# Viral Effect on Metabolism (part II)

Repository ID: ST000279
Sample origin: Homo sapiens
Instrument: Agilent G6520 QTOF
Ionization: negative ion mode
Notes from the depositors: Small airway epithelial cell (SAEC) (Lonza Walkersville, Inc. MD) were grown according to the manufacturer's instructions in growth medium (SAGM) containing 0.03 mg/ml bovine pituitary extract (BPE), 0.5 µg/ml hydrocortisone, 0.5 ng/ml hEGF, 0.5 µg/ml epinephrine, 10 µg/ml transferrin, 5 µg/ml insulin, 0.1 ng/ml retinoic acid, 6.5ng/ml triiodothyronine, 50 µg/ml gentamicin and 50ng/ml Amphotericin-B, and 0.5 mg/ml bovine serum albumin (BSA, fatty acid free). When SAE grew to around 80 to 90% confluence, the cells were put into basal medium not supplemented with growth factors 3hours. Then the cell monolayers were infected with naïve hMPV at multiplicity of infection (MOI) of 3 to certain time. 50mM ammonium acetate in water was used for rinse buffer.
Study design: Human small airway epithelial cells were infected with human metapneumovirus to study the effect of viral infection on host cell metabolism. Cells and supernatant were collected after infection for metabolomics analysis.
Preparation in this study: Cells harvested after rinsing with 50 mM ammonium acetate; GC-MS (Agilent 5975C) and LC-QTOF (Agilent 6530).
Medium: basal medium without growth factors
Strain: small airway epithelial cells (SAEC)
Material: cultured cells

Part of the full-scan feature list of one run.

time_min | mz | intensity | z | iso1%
1.83 | 317.233 | 1.7e3 | - | -
1.83 | 387.202 | 1.6e3 | - | -
1.85 | 287.226 | 4.8e3 | - | -
1.85 | 204.916 | 4.6e3 | - | -
1.85 | 130.996 | 4.3e3 | - | -
1.85 | 217.007 | 4.0e3 | - | -
1.85 | 138.945 | 3.6e3 | - | -
1.85 | 537.337 | 3.5e3 | - | -
1.85 | 156.955 | 3.4e3 | - | -
1.85 | 297.204 | 3.1e3 | - | -
1.85 | 359.204 | 3.1e3 | - | -
1.85 | 450.305 | 3.0e3 | - | -
1.85 | 198.967 | 2.4e3 | - | -
1.85 | 294.905 | 2.3e3 | - | -
1.85 | 329.234 | 2.2e3 | - | -
1.85 | 527.297 | 2.2e3 | - | -
1.85 | 174.991 | 2.1e3 | - | -
1.85 | 393.202 | 2.1e3 | - | -
1.85 | 667.406 | 2.0e3 | - | -
1.85 | 512.305 | 1.9e3 | - | -
1.85 | 559.319 | 1.7e3 | - | -
1.85 | 171.010 | 1.7e3 | - | -
1.85 | 142.021 | 1.6e3 | - | -
1.85 | 217.104 | 1.6e3 | - | -
1.87 | 734.532 | 4.9e3 | - | -
1.87 | 736.532 | 4.3e3 | 1 | 60
1.87 | 643.420 | 1.6e3 | - | -
1.88 | 316.118 | 2.1e3 | - | -
1.90 | 511.320 | 4.8e3 | - | -
1.90 | 624.405 | 3.4e3 | - | -
1.90 | 132.998 | 2.5e3 | - | -
1.90 | 738.514 | 2.1e3 | - | -
1.90 | 682.589 | 1.9e3 | - | -
1.90 | 155.949 | 1.7e3 | - | -
1.92 | 476.335 | 4.8e3 | - | -
1.92 | 806.589 | 4.4e3 | - | -
1.92 | 445.292 | 3.8e3 | - | -
1.92 | 287.233 | 3.7e3 | - | -
1.92 | 508.472 | 3.6e3 | - | -
1.92 | 477.333 | 3.1e3 | - | -
1.92 | 699.524 | 2.7e3 | - | -
1.92 | 436.281 | 2.1e3 | - | -
1.92 | 259.225 | 2.1e3 | - | -
1.92 | 565.328 | 1.9e3 | - | -
1.92 | 404.110 | 1.8e3 | - | -
1.92 | 491.037 | 1.8e3 | - | -
1.93 | 534.488 | 5.0e3 | 1 | 48
1.93 | 766.530 | 4.7e3 | - | -
1.93 | 842.589 | 4.4e3 | 1 | 54
1.93 | 510.486 | 2.6e3 | 1 | 50
1.93 | 750.552 | 2.4e3 | - | -
1.93 | 60.995 | 2.3e3 | - | -
1.93 | 758.567 | 2.1e3 | - | -
1.93 | 419.269 | 2.1e3 | - | -
1.93 | 760.553 | 1.8e3 | - | -
1.93 | 733.542 | 1.7e3 | - | -
1.93 | 156.950 | 1.7e3 | - | -
1.95 | 365.230 | 4.3e3 | - | -
1.95 | 490.878 | 3.1e3 | - | -
1.95 | 814.557 | 3.1e3 | 1 | 56
1.95 | 405.317 | 2.8e3 | - | -
1.95 | 759.567 | 2.8e3 | - | -
1.95 | 644.598 | 2.7e3 | - | -
1.95 | 297.050 | 2.7e3 | - | -
1.95 | 415.302 | 2.4e3 | - | -
1.95 | 594.509 | 2.3e3 | 1 | 47
1.95 | 409.270 | 1.6e3 | - | -
1.95 | 305.258 | 1.6e3 | - | -
1.97 | 648.627 | 4.0e3 | 1 | 45
1.97 | 802.587 | 3.8e3 | 1 | 54
1.97 | 273.242 | 3.7e3 | - | -
1.97 | 426.876 | 3.5e3 | - | -
1.97 | 149.010 | 3.4e3 | - | -
1.97 | 599.528 | 2.9e3 | - | -
1.97 | 390.320 | 2.9e3 | - | -
1.97 | 830.605 | 2.3e3 | 1 | 68
1.97 | 488.889 | 2.2e3 | - | -
1.97 | 316.907 | 2.0e3 | - | -
1.97 | 620.598 | 1.9e3 | - | -
1.97 | 364.241 | 1.9e3 | - | -
1.97 | 697.483 | 1.7e3 | - | -
1.98 | 297.047 | 3.1e3 | - | -
1.98 | 166.049 | 3.0e3 | - | -
1.98 | 461.047 | 2.6e3 | - | -
1.98 | 240.064 | 2.5e3 | - | -
1.98 | 616.470 | 2.2e3 | - | -
1.98 | 91.024 | 2.2e3 | - | -
1.98 | 832.588 | 2.1e3 | - | -
1.98 | 653.530 | 2.0e3 | - | -
1.98 | 803.584 | 1.9e3 | - | -
1.98 | 763.164 | 1.8e3 | - | -
1.98 | 137.035 | 1.7e3 | - | -
1.98 | 568.493 | 1.7e3 | - | -
1.98 | 697.478 | 1.7e3 | - | -
1.98 | 387.309 | 1.6e3 | - | -
2.00 | 430.870 | 4.9e3 | - | -
2.00 | 343.320 | 4.7e3 | - | -
2.00 | 242.177 | 4.0e3 | - | -
2.00 | 373.293 | 3.8e3 | - | -
2.00 | 318.904 | 2.6e3 | - | -
2.00 | 375.306 | 2.5e3 | - | -
2.00 | 834.590 | 2.5e3 | - | -
2.00 | 671.463 | 2.3e3 | - | -
2.00 | 399.312 | 2.2e3 | - | -
2.00 | 625.500 | 2.2e3 | - | -
2.00 | 708.645 | 2.0e3 | - | -
2.00 | 383.066 | 2.0e3 | - | -
2.00 | 168.965 | 1.9e3 | - | -
2.00 | 504.887 | 1.7e3 | - | -
2.00 | 730.526 | 1.6e3 | - | -
2.02 | 743.169 | 4.5e3 | - | -
2.02 | 741.183 | 4.0e3 | 1 | 35
2.02 | 529.159 | 2.7e3 | - | -
2.02 | 472.179 | 2.6e3 | - | -
2.02 | 366.111 | 2.4e3 | - | -
2.02 | 651.516 | 2.0e3 | - | -
2.02 | 418.262 | 1.8e3 | - | -
2.02 | 774.550 | 1.7e3 | - | -
2.03 | 186.974 | 4.7e3 | - | -
2.03 | 521.171 | 3.5e3 | - | -
2.03 | 706.632 | 3.4e3 | 1 | 54
2.03 | 503.161 | 3.2e3 | - | -
2.03 | 1069.305 | 2.8e3 | 1 | 48
2.03 | 424.114 | 2.4e3 | - | -
2.03 | 765.161 | 2.2e3 | - | -
2.03 | 337.236 | 1.8e3 | - | -
2.05 | 123.012 | 4.5e3 | - | -
2.05 | 749.170 | 3.5e3 | 1 | 34
2.05 | 344.117 | 2.8e3 | - | -
2.05 | 385.162 | 2.8e3 | - | -
2.05 | 474.227 | 2.4e3 | - | -
2.05 | 432.867 | 2.2e3 | - | -
2.05 | 180.061 | 1.9e3 | - | -
2.05 | 344.170 | 1.6e3 | - | -
2.07 | 407.054 | 3.8e3 | - | -
2.07 | 543.155 | 3.6e3 | - | -
2.07 | 299.119 | 3.1e3 | - | -
2.07 | 329.161 | 2.5e3 | - | -
2.07 | 201.036 | 1.7e3 | - | -
2.07 | 744.169 | 1.7e3 | - | -
2.08 | 133.066 | 2.5e3 | - | -
2.08 | 148.042 | 2.4e3 | - | -
2.08 | 539.141 | 2.2e3 | - | -
2.10 | 439.078 | 3.5e3 | - | -
2.10 | 233.187 | 2.7e3 | - | -
2.10 | 421.050 | 2.1e3 | - | -
2.12 | 380.081 | 3.2e3 | - | -
2.12 | 802.620 | 2.2e3 | - | -
2.12 | 148.998 | 1.8e3 | - | -
2.12 | 345.175 | 1.7e3 | - | -
2.12 | 381.069 | 1.7e3 | - | -
2.13 | 287.224 | 3.5e3 | - | -
2.13 | 143.037 | 2.7e3 | - | -
2.13 | 211.063 | 2.3e3 | - | -
2.13 | 359.173 | 2.1e3 | - | -
2.13 | 171.026 | 2.0e3 | - | -
2.13 | 153.017 | 1.9e3 | - | -
2.13 | 202.055 | 1.6e3 | - | -
2.13 | 413.201 | 1.6e3 | - | -
2.15 | 229.143 | 2.1e3 | - | -
2.17 | 388.816 | 2.6e3 | - | -
2.17 | 386.818 | 2.3e3 | - | -
2.17 | 135.046 | 1.9e3 | - | -
2.20 | 352.856 | 2.3e3 | - | -
2.20 | 257.049 | 2.1e3 | - | -
2.22 | 213.184 | 4.5e3 | - | -
2.22 | 185.153 | 3.6e3 | - | -
2.22 | 165.980 | 3.4e3 | - | -
2.22 | 129.091 | 2.3e3 | - | -
2.22 | 181.069 | 2.1e3 | - | -
2.22 | 115.040 | 1.9e3 | - | -
2.22 | 212.074 | 1.9e3 | - | -
2.23 | 225.189 | 4.5e3 | - | -
2.23 | 629.248 | 4.0e3 | 1 | 35
2.23 | 367.355 | 3.4e3 | - | -
2.23 | 243.187 | 3.3e3 | - | -
2.23 | 115.076 | 2.9e3 | - | -
2.23 | 804.605 | 2.8e3 | - | -
2.23 | 173.080 | 2.6e3 | - | -
2.25 | 187.096 | 3.6e3 | - | -
2.25 | 215.162 | 3.2e3 | - | -
2.25 | 173.116 | 2.9e3 | - | -
2.25 | 201.112 | 2.8e3 | - | -
2.25 | 250.146 | 2.7e3 | - | -
2.25 | 187.130 | 2.6e3 | - | -
2.25 | 309.275 | 2.5e3 | - | -
2.25 | 284.141 | 2.2e3 | - | -
2.25 | 337.319 | 1.8e3 | - | -
2.25 | 159.101 | 1.7e3 | - | -
2.27 | 213.180 | 3.8e3 | - | -
2.27 | 375.192 | 3.8e3 | - | -
2.27 | 242.216 | 3.6e3 | - | -
2.27 | 531.298 | 3.5e3 | - | -
2.27 | 319.151 | 3.3e3 | - | -
2.27 | 205.087 | 2.5e3 | - | -
2.27 | 145.050 | 2.5e3 | - | -
2.27 | 272.224 | 2.4e3 | - | -
2.27 | 559.327 | 2.0e3 | - | -
2.27 | 585.128 | 1.9e3 | - | -
2.27 | 395.387 | 1.8e3 | - | -
2.27 | 201.146 | 1.8e3 | - | -
2.27 | 131.071 | 1.7e3 | - | -
2.28 | 365.111 | 4.6e3 | - | -
2.28 | 663.326 | 3.0e3 | - | -
2.28 | 359.163 | 2.9e3 | - | -
2.28 | 352.211 | 2.8e3 | - | -
2.28 | 599.304 | 2.8e3 | - | -
2.28 | 381.371 | 2.4e3 | - | -
2.28 | 525.149 | 2.3e3 | - | -
2.28 | 539.165 | 2.2e3 | - | -
2.28 | 129.054 | 2.0e3 | - | -
2.28 | 355.187 | 1.8e3 | - | -
2.28 | 395.246 | 1.8e3 | - | -
2.28 | 156.058 | 1.8e3 | - | -
2.28 | 274.060 | 1.7e3 | - | -
2.30 | 211.048 | 5.2e3 | - | -
2.30 | 143.051 | 4.9e3 | - | -
2.30 | 128.035 | 4.7e3 | - | -
2.30 | 375.195 | 4.4e3 | - | -
2.30 | 303.200 | 4.4e3 | - | -
2.30 | 569.243 | 3.8e3 | - | -
2.30 | 380.088 | 3.7e3 | - | -
2.30 | 277.149 | 3.4e3 | - | -
2.30 | 335.186 | 3.0e3 | - | -
2.30 | 957.968 | 2.9e3 | - | -
2.30 | 431.144 | 2.8e3 | - | -
2.30 | 242.084 | 2.7e3 | - | -
2.30 | 579.195 | 2.7e3 | - | -
2.30 | 345.153 | 2.4e3 | - | -
2.30 | 397.221 | 2.2e3 | - | -
2.30 | 597.291 | 2.2e3 | - | -
2.30 | 463.180 | 2.2e3 | - | -
2.30 | 479.060 | 2.1e3 | - | -
2.30 | 465.304 | 2.1e3 | - | -
2.30 | 395.152 | 2.1e3 | - | -
2.30 | 439.102 | 1.8e3 | - | -
2.30 | 581.196 | 1.7e3 | - | -
2.30 | 330.985 | 1.7e3 | - | -
2.30 | 373.187 | 1.6e3 | - | -
2.32 | 591.175 | 5.2e3 | 1 | 35
2.32 | 667.298 | 5.0e3 | 1 | 40
2.32 | 351.210 | 4.6e3 | - | -
2.32 | 537.197 | 4.5e3 | - | -
2.32 | 567.177 | 4.1e3 | 1 | 38
2.32 | 381.234 | 3.5e3 | - | -
2.32 | 349.235 | 3.2e3 | - | -
2.32 | 551.206 | 2.3e3 | - | -
2.32 | 300.154 | 2.2e3 | - | -
2.32 | 589.161 | 2.1e3 | - | -
2.32 | 306.008 | 2.1e3 | - | -
2.32 | 181.002 | 1.7e3 | - | -
2.33 | 137.030 | 3.3e3 | - | -
2.33 | 639.271 | 3.1e3 | - | -
2.33 | 882.998 | 2.8e3 | - | -
2.33 | 197.038 | 2.7e3 | - | -
2.33 | 234.037 | 2.7e3 | - | -
2.35 | 1015.983 | 2.6e3 | - | -
2.35 | 117.018 | 2.2e3 | - | -
2.35 | 996.691 | 2.1e3 | 3 | 280
2.35 | 867.001 | 2.0e3 | - | -
2.35 | 715.972 | 2.0e3 | - | -
2.35 | 727.992 | 1.9e3 | - | -
2.35 | 129.056 | 1.8e3 | - | -
2.35 | 866.005 | 1.8e3 | - | -
2.35 | 217.107 | 1.6e3 | - | -
2.37 | 767.524 | 4.4e3 | - | -
2.37 | 737.533 | 4.4e3 | - | -
2.37 | 752.539 | 3.7e3 | - | -
2.37 | 616.469 | 3.6e3 | - | -
2.37 | 830.600 | 3.3e3 | 1 | 58
2.37 | 739.531 | 3.2e3 | - | -
2.37 | 873.676 | 2.9e3 | - | -
2.37 | 697.479 | 2.6e3 | - | -
2.37 | 671.465 | 2.5e3 | - | -
2.37 | 131.034 | 2.0e3 | - | -
2.37 | 828.578 | 1.9e3 | - | -
2.37 | 756.549 | 1.7e3 | - | -
2.37 | 159.066 | 1.7e3 | - | -
2.38 | 871.682 | 4.6e3 | - | -
2.38 | 842.590 | 4.4e3 | 1 | 59
2.38 | 698.553 | 4.0e3 | - | -
2.38 | 733.546 | 3.4e3 | - | -
2.38 | 814.558 | 3.4e3 | - | -
2.38 | 734.537 | 3.2e3 | 1 | 66
2.38 | 758.570 | 2.9e3 | - | -
2.38 | 748.543 | 1.9e3 | - | -
2.38 | 687.540 | 1.8e3 | - | -
2.40 | 554.343 | 3.3e3 | - | -
2.40 | 580.358 | 2.2e3 | - | -
2.40 | 540.360 | 2.1e3 | - | -
2.42 | 461.049 | 3.2e3 | - | -
2.42 | 582.364 | 2.4e3 | - | -
2.42 | 581.366 | 2.3e3 | - | -
2.42 | 151.045 | 1.9e3 | - | -
2.43 | 433.293 | 3.3e3 | - | -
2.45 | 275.219 | 2.0e3 | - | -
2.45 | 296.083 | 1.7e3 | - | -
2.47 | 366.109 | 4.5e3 | - | -
2.47 | 356.103 | 2.6e3 | - | -
2.47 | 413.131 | 2.5e3 | - | -
2.47 | 403.133 | 1.8e3 | - | -
2.47 | 153.017 | 1.8e3 | - | -
2.48 | 344.984 | 2.7e3 | - | -
2.48 | 844.946 | 2.4e3 | - | -
2.50 | 307.163 | 2.1e3 | - | -
2.50 | 194.987 | 1.9e3 | - | -
2.52 | 401.056 | 4.8e3 | - | -
2.52 | 543.154 | 2.8e3 | - | -
2.52 | 194.985 | 2.2e3 | - | -
2.52 | 254.076 | 2.0e3 | - | -
2.52 | 472.185 | 1.9e3 | - | -
2.53 | 1092.658 | 2.8e3 | 1 | 67
2.53 | 1094.672 | 2.7e3 | 1 | 68
2.53 | 287.099 | 2.2e3 | - | -
2.53 | 794.562 | 2.0e3 | - | -
2.53 | 1090.644 | 2.0e3 | 1 | 58
2.53 | 777.566 | 1.9e3 | - | -
2.53 | 749.168 | 1.7e3 | - | -
2.55 | 1084.654 | 4.4e3 | 1 | 64
2.55 | 764.524 | 4.4e3 | 1 | 48
2.55 | 778.572 | 4.3e3 | 1 | 51
2.55 | 774.543 | 2.6e3 | 1 | 54
2.55 | 1069.662 | 2.0e3 | - | -
2.55 | 741.184 | 1.9e3 | - | -
2.55 | 756.574 | 1.7e3 | - | -
2.57 | 738.508 | 4.6e3 | 1 | 49
2.57 | 1066.642 | 3.9e3 | 1 | 55
2.57 | 720.497 | 3.2e3 | 1 | 54
2.57 | 1064.628 | 2.5e3 | 1 | 65
2.57 | 315.251 | 2.0e3 | - | -
2.57 | 747.517 | 1.9e3 | - | -
2.57 | 185.153 | 1.6e3 | - | -
2.58 | 727.188 | 4.6e3 | 1 | 35
2.58 | 287.095 | 2.5e3 | - | -
2.58 | 194.056 | 2.1e3 | - | -
2.58 | 251.078 | 1.9e3 | - | -
2.58 | 271.226 | 1.6e3 | - | -
2.60 | 269.044 | 1.7e3 | - | -
2.62 | 685.231 | 2.2e3 | - | -
2.62 | 201.034 | 1.7e3 | - | -
2.63 | 712.492 | 5.3e3 | 1 | 54
2.63 | 1040.628 | 3.4e3 | 1 | 63
2.63 | 472.180 | 2.3e3 | - | -
2.63 | 383.117 | 2.1e3 | - | -
2.63 | 285.260 | 1.9e3 | - | -
2.65 | 660.460 | 3.7e3 | 1 | 38
2.65 | 670.480 | 3.5e3 | 1 | 46
2.65 | 289.077 | 3.0e3 | - | -
2.67 | 1056.624 | 3.8e3 | 1 | 70
2.67 | 644.464 | 3.6e3 | 1 | 43
2.67 | 1030.606 | 2.6e3 | 1 | 52
2.67 | 271.228 | 1.9e3 | - | -
2.67 | 297.155 | 1.8e3 | - | -
2.67 | 397.136 | 1.8e3 | - | -
2.68 | 1014.613 | 5.1e3 | 1 | 55
2.68 | 1058.638 | 3.3e3 | 1 | 54
2.68 | 1068.658 | 3.2e3 | - | -
2.68 | 243.061 | 2.7e3 | - | -
2.68 | 132.999 | 2.2e3 | - | -
2.68 | 439.087 | 1.9e3 | - | -
2.68 | 1070.672 | 1.9e3 | - | -
2.70 | 185.154 | 2.1e3 | - | -
2.70 | 409.276 | 2.1e3 | - | -
2.72 | 194.061 | 2.5e3 | - | -
2.72 | 279.133 | 2.3e3 | - | -
2.72 | 395.260 | 1.8e3 | - | -
2.73 | 271.031 | 2.4e3 | - | -
2.73 | 403.132 | 1.7e3 | - | -
2.75 | 326.111 | 4.0e3 | - | -
2.75 | 201.037 | 2.4e3 | - | -
2.75 | 431.088 | 2.2e3 | - | -
2.75 | 461.048 | 1.9e3 | - | -
2.77 | 424.115 | 1.9e3 | - | -
2.77 | 448.262 | 1.7e3 | - | -
2.77 | 383.062 | 1.6e3 | - | -
2.78 | 289.074 | 2.9e3 | - | -
2.78 | 407.056 | 2.8e3 | - | -
2.80 | 694.956 | 4.7e3 | 1 | 17
2.80 | 558.319 | 3.2e3 | 1 | 35
2.80 | 483.131 | 2.7e3 | - | -
2.80 | 353.050 | 2.5e3 | - | -
2.80 | 291.102 | 2.1e3 | - | -
2.80 | 196.998 | 1.7e3 | - | -
2.82 | 269.049 | 2.0e3 | - | -
2.82 | 302.068 | 1.6e3 | - | -
2.83 | 644.959 | 4.9e3 | - | -
2.85 | 388.155 | 5.2e3 | 1 | 30
2.85 | 564.394 | 2.2e3 | - | -
2.85 | 532.302 | 2.0e3 | - | -
2.87 | 528.273 | 3.4e3 | 1 | 53
2.87 | 848.404 | 2.9e3 | 1 | 45
2.87 | 405.110 | 2.8e3 | - | -
2.87 | 580.966 | 1.9e3 | - | -
2.88 | 132.013 | 2.8e3 | - | -
2.88 | 530.967 | 2.3e3 | - | -
2.88 | 266.090 | 2.2e3 | - | -
2.88 | 398.125 | 2.2e3 | - | -
2.88 | 562.385 | 2.0e3 | - | -
2.88 | 263.044 | 1.7e3 | - | -
2.90 | 594.963 | 4.4e3 | - | -
